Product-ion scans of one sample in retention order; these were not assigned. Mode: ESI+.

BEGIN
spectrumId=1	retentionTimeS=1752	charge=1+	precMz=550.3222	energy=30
77.095, 87.9
94.834, 82.1
97.064, 100.0
97.789, 88.6
END

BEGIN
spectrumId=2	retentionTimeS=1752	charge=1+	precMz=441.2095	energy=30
56.682, 87.1
75.133, 89.2
98.378, 100.0
286.339, 82.4
END

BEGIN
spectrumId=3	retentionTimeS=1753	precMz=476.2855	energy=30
59.060, 58.3
88.112, 100.0
158.120, 52.8
303.819, 70.5
343.186, 61.3
352.754, 56.9
END

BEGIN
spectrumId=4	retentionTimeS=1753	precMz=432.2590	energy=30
74.097, 37.0
82.813, 33.5
88.112, 100.0
104.636, 34.6
119.085, 36.2
END

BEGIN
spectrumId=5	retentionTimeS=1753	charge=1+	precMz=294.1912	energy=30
84.321, 75.5
90.492, 75.0
101.059, 90.4
117.447, 77.8
123.081, 79.5
156.413, 91.4
225.428, 100.0
END

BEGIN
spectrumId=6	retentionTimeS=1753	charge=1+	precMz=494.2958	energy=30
57.034, 92.2
131.870, 100.0
168.052, 81.0
467.031, 79.5
END

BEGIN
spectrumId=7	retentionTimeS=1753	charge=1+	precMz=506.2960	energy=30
88.112, 100.0
99.044, 46.4
118.995, 28.8
123.080, 44.0
128.832, 34.2
END

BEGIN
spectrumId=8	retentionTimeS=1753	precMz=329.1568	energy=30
59.362, 100.0
75.870, 89.3
80.058, 84.6
82.462, 83.3
END

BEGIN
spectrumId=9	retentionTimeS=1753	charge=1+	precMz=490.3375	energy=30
53.183, 45.4
88.112, 100.0
110.973, 37.9
129.604, 40.6
138.301, 37.5
182.618, 44.6
253.213, 44.7
279.382, 48.4
END

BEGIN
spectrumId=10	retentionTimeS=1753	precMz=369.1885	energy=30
63.079, 88.3
150.026, 100.0
218.081, 83.6
260.848, 93.5
END

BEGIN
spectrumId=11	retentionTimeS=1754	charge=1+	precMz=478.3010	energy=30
88.112, 60.4
97.065, 55.9
99.044, 100.0
137.891, 53.4
336.850, 58.4
350.058, 52.1
355.686, 45.9
END

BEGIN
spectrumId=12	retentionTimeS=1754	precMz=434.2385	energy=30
74.097, 81.9
88.112, 100.0
97.065, 58.3
100.028, 33.7
113.060, 46.7
122.945, 34.0
333.705, 35.7
346.154, 42.4
392.183, 38.9
END

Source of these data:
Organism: Caenorhabditis elegans
MS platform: Thermo Orbitrap ID-X Tribrid
This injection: time: day 1 adult; material: whole worms (day 1 adults); genotype: osm-8(dr170) mutant; method: positive mode lipidomics, C18; medium: NGM plates with OP50, 51 mM NaCl; chromatography: Reversed phase; Thermo Accucore Vanquish C18+ UHPLC (100 x 2.1mm, 1.5um)
Study: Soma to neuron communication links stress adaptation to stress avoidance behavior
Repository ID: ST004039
